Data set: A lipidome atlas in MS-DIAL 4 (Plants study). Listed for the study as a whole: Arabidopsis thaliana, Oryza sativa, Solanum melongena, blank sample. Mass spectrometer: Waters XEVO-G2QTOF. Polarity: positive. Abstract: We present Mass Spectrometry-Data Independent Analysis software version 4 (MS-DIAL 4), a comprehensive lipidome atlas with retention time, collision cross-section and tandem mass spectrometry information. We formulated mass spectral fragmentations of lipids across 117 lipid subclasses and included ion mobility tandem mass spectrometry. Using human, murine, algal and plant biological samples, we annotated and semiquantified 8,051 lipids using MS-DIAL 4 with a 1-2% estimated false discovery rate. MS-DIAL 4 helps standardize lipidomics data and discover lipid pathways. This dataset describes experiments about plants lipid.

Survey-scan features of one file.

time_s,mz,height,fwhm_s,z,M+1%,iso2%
695,419.3124,6.5e2,4,-,-,-
695,187.1307,3.8e2,1,-,-,-
695,1017.9537,3.2e2,1,-,-,-
695,1197.1263,4.1e2,3,-,-,-
695,171.1307,4.4e2,4,-,-,-
695,241.2062,4.2e2,4,-,-,-
695,207.1589,4.0e2,3,-,-,-
695,942.9077,3.1e2,2,-,-,-
696,156.1395,7.9e2,2,-,-,-
696,871.5708,7.1e2,10,-,-,-
696,1195.1180,4.4e2,5,-,-,-
696,427.3823,1.4e3,4,-,-,-
696,193.1408,3.9e2,1,-,-,-
696,151.0978,8.3e2,5,-,-,-
696,413.2629,8.2e2,5,-,-,-
696,449.3276,7.6e2,1,-,-,-
696,228.1995,8.9e2,2,-,-,-
696,840.8508,5.3e2,2,-,-,-
697,450.3582,8.4e2,8,-,-,-
697,536.4262,7.1e2,4,1,39,-
697,199.1717,6.0e2,3,-,-,-
697,428.3806,4.6e2,3,-,-,-
697,436.3497,4.0e2,3,-,-,-
697,449.3393,8.8e2,4,-,-,-
697,381.2971,3.4e2,7,-,-,-
697,399.3410,3.0e2,3,-,-,-
697,279.1594,1.0e3,2,-,-,-
698,944.8829,1.1e3,3,-,-,-
698,413.2718,8.1e2,5,-,-,-
698,485.4313,7.1e2,2,-,-,-
698,280.1601,4.7e2,2,-,-,-
698,156.1113,3.6e2,2,-,-,-
698,139.0438,3.1e2,7,-,-,-
698,163.1350,2.9e2,3,-,-,-
698,234.0597,2.8e2,4,-,-,-
698,1100.8278,5.4e2,2,-,-,-
698,1014.9243,5.1e2,3,-,-,-
698,195.1227,4.4e2,1,-,-,-
698,1097.8420,3.5e2,2,-,-,-
698,193.1452,3.3e2,2,-,-,-
698,158.1541,3.2e2,1,-,-,-
698,758.5804,2.9e2,2,-,-,-
698,251.1838,9.2e2,4,-,-,-
698,690.4998,5.3e2,3,-,-,-
698,118.0861,4.7e2,3,-,-,-
698,871.5595,4.0e2,3,-,-,-
698,171.1352,3.3e2,2,-,-,-
699,1050.9768,2.4e3,7,-,-,-
700,1023.9572,9.3e2,5,1,82,-
700,1074.8029,4.2e2,4,-,-,-
700,875.5233,3.3e2,6,-,-,-
700,1022.9591,3.2e2,7,-,-,-
701,1098.8214,8.1e2,7,-,-,-
701,1078.9784,7.0e2,4,-,-,-
701,872.5832,6.1e2,6,1,41,-
701,228.1949,5.8e2,5,-,-,-
701,1126.0349,5.1e2,4,1,32,-
701,156.1384,4.6e2,3,-,-,-
701,1125.0154,4.3e2,4,-,-,-
701,205.0876,2.8e2,2,-,-,-
701,1051.9783,1.6e3,7,-,-,-
701,1100.8111,8.5e2,7,-,-,-
701,1036.9815,5.2e2,9,1,87,-
701,1071.8105,4.0e2,4,-,-,-
701,1030.8798,3.5e2,5,-,-,-
702,418.2455,4.7e2,5,-,-,-
702,1125.0322,4.0e2,5,-,-,-
702,1013.9054,1.2e3,6,1,51,-
702,748.7910,1.0e3,6,-,-,-
702,193.1423,3.3e2,4,-,-,-
702,1042.9540,2.8e2,5,-,-,-
703,251.1880,8.4e2,7,-,-,-
703,121.1191,5.1e2,3,-,-,-
703,536.4385,4.9e2,10,-,-,-
703,102.0927,3.5e2,4,-,-,-
703,715.5158,2.8e2,5,-,-,-
703,943.9007,1.2e3,6,-,-,-
703,279.1596,9.1e2,5,-,-,-
703,243.0136,3.1e2,4,-,-,-
703,114.0897,2.8e2,4,-,-,-
704,943.9172,1.3e3,5,-,-,-
704,195.1248,5.2e2,4,-,-,-
704,1012.9695,3.7e2,5,-,-,-
704,894.5403,3.0e2,3,-,-,-
704,121.1273,4.9e2,4,-,-,-
704,209.0842,3.5e2,4,-,-,-
704,1037.9900,2.9e2,4,-,-,-
705,338.3391,8.8e2,4,-,-,-
705,1097.7859,5.0e2,3,-,-,-
705,392.2882,2.6e3,42,-,-,-
705,942.8978,1.7e3,7,-,-,-
705,944.8897,5.5e2,3,-,-,-
705,1014.8911,4.8e2,2,-,-,-
705,149.9317,1.4e3,23,-,-,-
705,158.1523,2.9e2,4,-,-,-
706,1097.8126,4.8e2,2,-,-,-
706,198.1641,3.2e2,4,-,-,-
706,371.3252,9.5e2,2,-,-,-
706,107.9675,4.0e2,1,-,-,-
706,153.1279,3.1e2,4,-,-,-
706,427.3725,9.6e2,4,-,-,-
706,749.7859,5.1e2,7,-,-,-
706,171.1319,4.1e2,5,-,-,-
706,199.1754,5.4e2,2,-,-,-
706,1034.9437,4.8e2,3,-,-,-
706,198.1870,4.7e2,3,-,-,-
706,428.3843,4.6e2,2,-,-,-
706,504.3241,4.2e2,3,-,-,-
706,234.0557,3.9e2,3,-,-,-
706,116.1072,2.8e2,4,-,-,-
707,983.9691,5.5e2,2,-,-,-
707,428.3757,5.2e2,7,-,-,-
707,156.1407,4.4e2,3,-,-,-
707,393.2919,4.2e2,4,-,-,-
707,371.3122,3.7e2,2,-,-,-
707,712.5060,3.0e2,2,-,-,-
707,156.1109,4.7e2,3,-,-,-
707,141.0900,3.0e2,2,-,-,-
707,690.4941,3.0e2,4,-,-,-
707,198.1583,3.0e2,4,-,-,-
708,251.1852,1.1e3,5,-,-,-
708,872.5774,5.4e2,5,-,-,-
708,413.2651,5.2e2,3,1,43,-
708,437.3466,4.7e2,3,-,-,-
708,749.7951,3.6e2,4,-,-,-
708,121.1209,7.0e2,1,-,-,-
708,167.0358,4.1e2,3,-,-,-
708,241.2087,4.1e2,1,-,-,-
708,985.9632,7.1e2,2,-,-,-
708,228.1958,5.7e2,2,-,-,-
708,882.8787,5.5e2,2,-,-,-
708,182.1919,3.3e2,3,-,-,-
709,444.4046,7.6e2,2,-,-,-
709,871.5743,7.3e2,10,-,-,-
709,125.1092,5.9e2,2,-,-,-
709,258.1168,3.2e2,3,-,-,-
709,1026.9501,3.4e2,2,-,-,-
709,921.9070,3.3e2,1,-,-,-
709,880.8902,2.0e3,3,-,-,-
709,279.1574,1.4e3,3,-,-,-
709,907.8957,1.1e3,4,-,-,-
709,338.3485,4.8e2,3,-,-,-
709,199.1737,4.2e2,4,-,-,-
709,1049.9634,3.1e2,2,-,-,-
709,381.3028,2.9e2,2,-,-,-
710,436.3454,3.8e2,4,-,-,-
710,129.1019,1.2e3,4,-,-,-
710,418.2443,5.0e2,3,-,-,-
710,142.1271,3.9e2,2,-,-,-
710,185.1205,3.4e2,2,-,-,-
710,537.4466,2.8e2,2,-,-,-
710,921.9172,5.0e2,4,-,-,-
710,182.1854,3.2e2,2,-,-,-
710,228.1944,5.4e2,3,-,-,-
710,872.5608,2.7e2,3,-,-,-
711,872.5934,4.0e2,6,-,-,-
711,881.8858,1.8e3,6,-,-,-
711,419.3178,7.0e2,10,-,-,-
711,155.1107,5.6e2,2,-,-,-
711,986.9662,5.1e2,1,1,56,-
711,241.2021,3.4e2,2,-,-,-
711,157.0986,2.9e2,2,-,-,-
711,393.2954,4.6e2,2,-,-,-
711,428.3759,4.6e2,3,-,-,-
711,922.9254,4.3e2,1,-,-,-
711,401.2163,3.1e2,4,-,-,-
711,1023.9984,2.9e2,1,-,-,-
711,908.9175,7.0e2,2,-,-,-
711,371.3169,5.8e2,2,-,-,-
711,714.5132,4.0e2,5,-,-,-
711,187.1291,3.1e2,4,-,-,-
711,237.1681,2.9e2,4,-,-,-
712,880.8838,2.7e3,6,-,-,-
712,984.9468,2.2e3,6,1,61,-
712,1027.0036,4.9e2,1,-,-,-
712,883.8951,3.9e2,2,-,-,-
712,251.1855,9.7e2,4,-,-,-
712,942.9159,3.2e2,3,-,-,-
712,906.8985,1.3e3,2,-,-,-
712,413.2614,6.7e2,3,-,-,-
712,107.0765,2.9e2,2,-,-,-
713,881.8780,2.3e3,2,-,-,-
713,449.3386,1.1e3,8,-,-,-
713,338.3427,5.8e2,4,-,-,-
713,986.9244,5.5e2,2,-,-,-
713,169.1350,4.9e2,3,-,-,-
713,908.9046,4.8e2,3,-,-,-
713,1065.0266,4.0e2,2,-,-,-
713,139.1256,3.1e2,2,-,-,-
713,258.1181,2.8e2,2,-,-,-
713,427.3777,1.3e3,10,-,-,-
714,871.5720,7.8e2,5,-,-,-
714,156.1137,6.3e2,3,-,-,-
714,234.0550,3.0e2,4,-,-,-
714,151.0980,8.9e2,7,-,-,-
714,937.9327,6.7e2,1,-,-,-
714,371.3169,6.2e2,2,-,-,-
714,193.1450,5.8e2,2,-,-,-
714,130.0511,5.0e2,2,-,-,-
714,392.2873,2.2e3,17,-,-,-
714,167.0325,5.6e2,6,-,-,-
714,128.1080,5.0e2,9,-,-,-
714,327.0730,3.8e2,3,-,-,-
714,209.0773,2.8e2,3,-,-,-
714,419.3195,8.4e2,4,-,-,-
714,114.0925,6.0e2,15,-,-,-
714,199.1688,4.8e2,3,-,-,-
714,537.4511,3.5e2,3,-,-,-
714,428.3930,3.2e2,2,-,-,-
715,171.1535,8.4e2,2,-,-,-
715,399.3347,2.9e2,3,-,-,-
715,251.1889,8.2e2,1,-,-,-
715,906.9092,6.2e2,1,-,-,-
715,714.4964,4.4e2,2,-,-,-
715,170.1306,2.1e3,2,-,-,-
715,125.1092,7.6e2,2,-,-,-
715,1022.9630,2.5e3,7,-,-,-
715,1024.9692,8.5e2,6,-,-,-
715,872.5689,5.5e2,3,-,-,-
715,1065.0009,4.6e2,7,-,-,-
715,237.1690,2.8e2,2,-,-,-
716,207.1606,4.8e2,2,-,-,-
716,198.1600,3.5e2,2,-,-,-
716,1026.9992,2.9e2,2,-,-,-
716,393.2946,2.7e2,2,-,-,-
716,234.0495,4.5e2,1,-,-,-
716,1010.9475,3.5e2,1,-,-,-
716,1050.0046,9.8e2,5,-,-,-
716,1063.9992,5.2e2,2,-,-,-
716,504.3296,3.6e2,3,-,-,-
716,139.1238,3.3e2,3,-,-,-
716,418.2430,2.8e2,1,-,-,-
716,1023.9617,1.9e3,7,-,-,-
716,1049.9827,1.2e3,7,-,-,-
716,338.3416,6.5e2,3,-,-,-
716,906.8937,3.8e2,2,-,-,-
716,1091.0035,3.6e2,3,-,-,-
716,118.0878,3.2e2,4,-,-,-
716,1025.9437,2.8e2,2,-,-,-
717,413.2634,7.4e2,4,-,-,-
717,102.0927,4.1e2,3,-,-,-
717,251.1858,9.4e2,2,-,-,-
717,984.9286,6.9e2,1,-,-,-
717,536.4225,6.4e2,2,-,-,-
717,195.1204,4.0e2,2,-,-,-
717,185.1222,2.8e2,3,-,-,-
717,190.9586,1.3e3,26,-,-,-
717,1049.9529,5.7e2,2,-,-,-
717,241.2115,2.7e2,3,-,-,-
718,142.1228,3.0e2,4,-,-,-
718,714.5117,2.8e2,2,-,-,-
718,139.0403,2.8e2,3,-,-,-
718,198.1644,2.7e2,4,-,-,-
718,1048.9762,1.8e3,6,-,-,-
718,171.1501,8.8e2,3,-,-,-
718,1089.9955,4.1e2,2,-,-,-
719,187.1247,4.6e2,2,-,-,-
719,171.1342,4.3e2,1,-,-,-
719,444.3977,2.9e2,7,-,-,-
719,147.9304,1.0e3,2,-,-,-
719,167.0357,7.3e2,2,-,-,-
719,1050.9874,4.8e2,4,-,-,-
719,371.3167,4.6e2,2,-,-,-
719,313.2708,3.8e2,2,-,-,-
719,199.0045,2.8e2,3,-,-,-
719,1048.9895,1.0e3,3,-,-,-
719,129.0681,3.6e2,4,-,-,-
719,158.1558,3.2e2,5,-,-,-
719,893.5542,2.7e2,5,-,-,-
720,871.5640,5.2e2,3,1,86,-
720,107.9678,4.3e2,2,-,-,-
720,524.4014,2.7e2,2,-,-,-
720,228.1939,6.5e2,3,-,-,-
720,413.2702,5.6e2,5,-,-,-
720,171.1556,4.7e2,1,-,-,-
720,871.5431,3.3e2,2,-,-,-
720,198.1629,3.2e2,2,-,-,-
720,1050.9631,3.1e2,2,-,-,-
720,413.2642,5.8e2,2,-,-,-
720,171.1313,5.7e2,1,-,-,-
720,114.0929,5.6e2,2,-,-,-
720,485.4307,5.0e2,3,-,-,-
720,536.4346,4.5e2,1,-,-,-
720,228.1975,7.9e2,4,-,-,-
720,444.4093,4.3e2,3,-,-,-
720,205.0878,4.0e2,2,-,-,-
721,156.1417,3.8e2,4,-,-,-
721,149.9294,1.1e3,2,-,-,-
721,209.0799,4.4e2,2,-,-,-
721,997.9607,4.1e2,2,-,-,-
721,399.3429,2.9e2,1,-,-,-
721,279.1599,1.1e3,17,-,-,-
721,251.1857,1.0e3,10,-,-,-
721,139.1250,8.3e2,1,-,-,-
721,393.2899,5.9e2,3,-,-,-
721,714.5088,2.8e2,4,-,-,-
721,436.3397,2.8e2,2,-,-,-
722,151.0990,6.9e2,7,-,-,-
722,182.1890,3.5e2,2,-,-,-
722,371.3153,6.3e2,2,-,-,-
722,114.0888,4.7e2,2,-,-,-
722,157.1333,3.8e2,3,-,-,-
723,129.1024,1.3e3,20,-,-,-
723,871.5722,6.8e2,4,-,-,-
723,125.1081,6.0e2,5,-,-,-
723,756.5601,5.1e2,1,-,-,-
723,982.9280,3.9e2,2,-,-,-
723,987.9658,6.4e2,2,-,-,-
723,872.5915,4.1e2,7,-,-,-
723,163.1351,2.9e2,3,-,-,-
723,111.0926,9.7e2,5,-,-,-
724,171.1526,7.1e2,3,-,-,-
724,418.2505,3.0e2,6,-,-,-
724,205.0791,2.8e2,2,-,-,-
724,450.3544,9.5e2,2,-,-,-
724,449.3405,7.8e2,8,-,-,-
724,414.2719,3.4e2,3,-,-,-
724,149.9330,1.4e3,3,-,-,-
724,997.9535,5.5e2,2,-,-,-
724,961.9434,3.1e2,2,-,-,-
724,157.1363,2.9e2,1,-,-,-
725,1037.7949,8.7e2,1,-,-,-
725,413.2587,6.7e2,2,-,-,-
725,117.0907,4.3e2,2,-,-,-
725,187.1297,3.9e2,2,-,-,-
725,712.4830,3.1e2,4,-,-,-
725,536.4244,5.1e2,2,-,-,-
725,436.3426,5.7e2,2,-,-,-
725,129.0711,3.4e2,2,-,-,-
725,444.4011,3.2e2,4,-,-,-
725,988.9539,8.8e2,3,-,-,-
725,951.8840,3.8e2,2,-,-,-
725,280.1624,3.2e2,2,-,-,-
726,948.9416,1.8e3,2,-,-,-
726,413.2686,7.2e2,1,-,-,-
726,450.3470,5.2e2,2,-,-,-
726,974.9619,4.4e2,4,-,-,-
726,139.1209,4.0e2,4,-,-,-
726,998.9406,3.5e2,2,-,-,-
726,393.2870,5.2e2,2,-,-,-
726,139.1244,3.4e2,3,-,-,-
726,183.1040,4.0e2,2,-,-,-
727,234.0557,2.7e2,1,-,-,-
727,962.9492,6.8e2,1,-,-,-
727,997.9431,5.8e2,2,-,-,-
727,1037.8135,3.6e2,3,-,-,-
727,1018.9841,2.7e2,2,-,-,-
727,922.9285,8.8e2,2,-,-,-
727,951.8877,4.9e2,4,1,85,-
727,990.9684,4.8e2,2,-,-,-
727,996.9374,3.8e2,1,-,-,-
727,537.4363,3.7e2,4,-,-,-
727,193.1469,3.4e2,4,-,-,-
727,949.9462,7.1e2,3,-,-,-
727,107.0703,2.8e2,6,-,-,-
728,987.9441,9.2e2,3,-,-,-
728,327.0796,3.4e2,3,-,-,-
728,1064.0387,3.4e2,2,-,-,-
728,872.6032,3.2e2,3,-,-,-
728,371.3166,6.2e2,2,-,-,-
728,871.5800,4.6e2,2,-,-,-
728,987.7878,3.6e2,3,-,-,-
728,1016.9812,3.5e2,3,-,-,-
728,1064.0203,2.9e2,2,-,-,-
728,920.9150,2.5e3,6,1,68,22
728,690.5090,4.1e2,3,-,-,-
728,712.4876,3.0e2,4,-,-,-
728,997.9536,3.0e2,2,-,-,-
728,989.9871,9.0e2,3,-,-,-
728,970.9411,7.8e2,1,-,-,-
728,536.4344,4.9e2,3,-,-,-
728,450.3462,4.5e2,1,-,-,-
729,427.3785,1.4e3,7,-,-,-
729,1018.9430,4.5e2,2,-,-,-
729,195.1210,2.8e2,2,-,-,-
729,948.9393,2.2e3,5,-,-,-
729,988.9706,1.4e3,6,-,-,-
729,987.9570,1.1e3,7,-,-,-
729,871.5654,6.9e2,2,-,-,-
729,988.7939,3.8e2,3,-,-,-
729,142.1233,3.3e2,6,-,-,-
729,619.6171,3.3e2,3,-,-,-
730,990.9645,5.3e2,2,-,-,-
730,971.9439,5.8e2,6,-,-,-
730,418.2392,4.2e2,2,-,-,-
730,714.5060,3.5e2,3,-,-,-
730,327.0738,2.9e2,2,-,-,-
730,280.1618,2.8e2,3,-,-,-
731,1037.8118,3.5e2,3,-,-,-
731,139.1149,7.6e2,2,-,-,-
731,139.0418,3.3e2,3,-,-,-
731,922.9230,3.2e2,3,-,-,-
731,151.0958,8.5e2,7,-,-,-
731,193.1425,5.2e2,2,-,-,-
731,872.5623,3.8e2,1,-,-,-
731,892.5273,2.8e2,2,-,-,-
731,948.9566,1.8e3,2,-,-,-
731,970.9598,3.5e2,2,-,-,-
731,139.1244,3.3e2,5,-,-,-
732,392.2929,1.9e3,2,-,-,-
